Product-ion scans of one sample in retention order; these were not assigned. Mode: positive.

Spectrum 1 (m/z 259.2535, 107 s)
m/z 95.0816[5], 101.0586[5], 103.0748[12], 111.0806[6], 111.1166[5], 115.0736[11], 117.0898[26], 121.1018[11], 123.1190[5], 125.0943[14], 125.1277[5], 131.1045[5], 132.1008[5], 135.1166[5], 137.1225[6], 139.1100[14], 145.1229[10], 149.1289[5], 153.1300[12], 159.1365[9], 163.1488[5], 165.1518[6], 167.1413[7], 171.1352[5], 173.1516[8], 177.1677[6], 185.1503[5], 187.1679[14], 191.1722[6], 198.1184[10], 199.0823[5], 201.1813[11], 218.1242[5], 219.2119[5], 257.1403[6], 257.2461[100]

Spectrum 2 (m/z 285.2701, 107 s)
m/z 93.0701[26], 95.0841[36], 97.0986[44], 103.0746[100], 107.0870[33], 109.0997[37], 111.0803[33], 111.1156[26], 117.0904[64], 121.0991[39], 125.0940[46], 129.0900[45], 131.1057[35], 135.1157[72], 137.1306[29], 139.1099[34], 143.1039[29], 145.1232[26], 149.1311[47], 153.1255[62], 157.1217[28], 159.1372[36], 163.1455[43], 167.1413[49], 173.1510[58], 177.1629[42], 181.1566[29], 187.1692[66], 191.1772[45], 201.1843[53], 209.1880[31], 215.1983[92], 216.1973[42], 243.2280[39], 247.2402[36], 265.2511[53]

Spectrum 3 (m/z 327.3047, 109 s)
m/z 95.0875[4], 109.1005[4], 123.1152[4], 249.2540[3], 267.2670[13], 268.2672[5], 285.2774[100], 286.2805[19], 303.2878[20], 304.2908[7]

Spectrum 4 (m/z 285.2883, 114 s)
m/z 89.0578[18], 95.0846[61], 98.9254[18], 101.0607[35], 103.0738[100], 109.0999[45], 111.0767[41], 117.0894[47], 121.0997[47], 125.0966[62], 131.1060[24], 135.1154[50], 139.1115[65], 143.1084[18], 145.1214[50], 149.1279[48], 151.1454[21], 153.1251[35], 159.1347[39], 163.1455[22], 173.1522[43], 177.1592[27], 181.1586[28], 187.1691[46], 191.1807[22], 201.1827[22], 202.1859[18], 209.1840[22], 215.1982[48], 219.1923[27], 223.2050[26], 227.2049[18], 229.2126[44], 243.2288[44], 247.2231[27], 265.2544[23]

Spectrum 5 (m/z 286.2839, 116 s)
m/z 98.1065[16], 101.0946[16], 102.0645[16], 103.0745[100], 104.0809[27], 109.1063[21], 110.1037[21], 111.0802[25], 112.0933[14], 117.0893[79], 121.1027[34], 123.1143[19], 125.0930[43], 132.1101[18], 137.1304[21], 139.1114[46], 139.1508[15], 145.1200[27], 157.1243[34], 159.1361[41], 167.1405[26], 173.1512[47], 181.1555[41], 187.1669[56], 191.1775[20], 192.1833[15], 201.1837[57], 215.1965[33], 216.2047[15], 219.1920[25], 223.2019[32], 229.2127[24], 238.3027[14], 243.2306[20], 247.2261[27], 284.1521[17]

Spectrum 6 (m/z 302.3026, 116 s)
m/z 94.0394[7], 101.0566[6], 103.0773[8], 111.1124[6], 117.0911[6], 121.0975[7], 126.0970[6], 131.1020[6], 135.1161[7], 139.1179[7], 145.1213[8], 149.8998[7], 150.0337[7], 154.1282[6], 159.1344[9], 167.1431[6], 177.1538[6], 190.0779[6], 203.1140[6], 210.1817[9], 212.2042[6], 214.8917[6], 215.2015[5], 229.1180[8], 241.2403[12], 257.2491[5], 258.2552[5], 259.2459[16], 267.1207[5], 277.2706[6], 283.0171[6], 285.2764[100], 286.2830[18]

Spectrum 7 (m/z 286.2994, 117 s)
m/z 95.0870[40], 97.0644[52], 97.0969[45], 99.0817[43], 103.0727[97], 109.1006[64], 111.0791[43], 117.0917[69], 117.1117[40], 121.0996[78], 125.0937[71], 131.1060[64], 139.1103[100], 145.1212[81], 159.1451[48], 163.1477[81], 173.1514[55], 177.1635[60], 191.1758[38], 191.1978[38], 195.1720[95], 209.1900[50], 215.1940[86], 223.2049[66], 224.2159[38], 225.2209[41], 229.2160[72], 243.2304[38], 247.2412[71], 249.2442[69], 261.2381[41], 265.2499[93], 266.2588[47], 267.2665[41], 268.2570[72], 284.2693[72]

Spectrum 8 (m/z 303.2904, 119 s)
m/z 103.0760[7], 111.0579[7], 135.1183[7], 137.0564[14], 144.0645[10], 152.0586[8], 157.1118[9], 159.1351[7], 160.9099[7], 167.1417[6], 173.1530[9], 180.1832[11], 208.1229[10], 213.1319[7], 216.1976[10], 217.0391[8], 237.8854[8], 246.1807[8], 285.2768[100], 286.2803[6], 301.1334[7], 303.2894[16]

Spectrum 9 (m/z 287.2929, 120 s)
m/z 89.0562[5], 91.0542[8], 95.0834[5], 96.9618[5], 97.1028[7], 99.1134[5], 103.0762[13], 104.0774[9], 107.0856[10], 109.0992[8], 111.1173[10], 115.0678[6], 117.0893[12], 118.0935[6], 121.0989[14], 124.1231[6], 126.0986[10], 130.0592[5], 135.1158[14], 139.1121[9], 145.1191[13], 153.1263[9], 159.0758[6], 167.1444[10], 181.1553[5], 187.1665[19], 188.1721[8], 206.1857[6], 209.1894[7], 215.2000[12], 219.1937[8], 226.2201[5], 229.2155[9], 247.2374[8], 248.2422[9], 285.2755[100]

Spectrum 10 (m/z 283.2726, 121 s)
m/z 89.0580[30], 101.0617[39], 103.0741[100], 111.0789[24], 111.1148[31], 113.0946[21], 117.0874[40], 121.1000[21], 125.0956[38], 135.1180[31], 139.1096[56], 140.1163[22], 143.1116[21], 149.1320[53], 153.1258[64], 159.1390[24], 163.1475[22], 171.0859[22], 171.1366[21], 173.1530[32], 175.0773[23], 177.1627[48], 178.1608[24], 181.1573[29], 187.1687[52], 188.1776[37], 193.1962[21], 199.1637[21], 201.1827[36], 215.2026[52], 219.1949[41], 229.2134[30], 243.2301[50], 247.2401[65], 265.2146[22], 265.2529[26]

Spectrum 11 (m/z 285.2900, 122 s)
m/z 95.0851[25], 97.1016[37], 103.0746[100], 107.0846[19], 109.1021[19], 111.0805[40], 111.1159[41], 117.0908[67], 121.0996[31], 125.0951[49], 131.1050[27], 135.1152[40], 137.1310[16], 139.1123[51], 145.1184[57], 149.1305[26], 153.1263[33], 159.1361[29], 163.1484[34], 173.1526[45], 174.1525[22], 177.1626[48], 181.1549[30], 187.1682[54], 191.1750[25], 195.1734[18], 201.1819[46], 205.1885[22], 215.2011[31], 219.1999[29], 223.2084[21], 233.2115[37], 243.2298[27], 247.2395[32], 257.2520[20], 265.2559[36]

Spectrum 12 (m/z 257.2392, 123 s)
m/z 95.0848[17], 97.0628[25], 101.0597[31], 103.0742[100], 107.0854[34], 109.1001[39], 111.1159[21], 113.1287[13], 115.0730[32], 117.0906[63], 121.0986[35], 123.1197[23], 125.0936[25], 129.1290[14], 131.1051[47], 135.1165[31], 139.1106[22], 145.1212[38], 153.1260[51], 158.1277[17], 159.1374[22], 163.1477[30], 167.1402[27], 173.1517[27], 177.1614[22], 187.1695[19], 188.1722[39], 191.1768[39], 195.1761[25], 201.1805[23], 215.1987[25], 219.2039[19], 224.1258[14], 237.2224[36], 238.2225[20], 251.1154[17]

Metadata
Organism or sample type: Homo sapiens
MS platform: maXis
Study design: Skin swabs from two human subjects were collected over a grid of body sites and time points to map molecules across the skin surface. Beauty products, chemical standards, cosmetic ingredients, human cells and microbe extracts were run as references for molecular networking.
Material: skin swab
Project: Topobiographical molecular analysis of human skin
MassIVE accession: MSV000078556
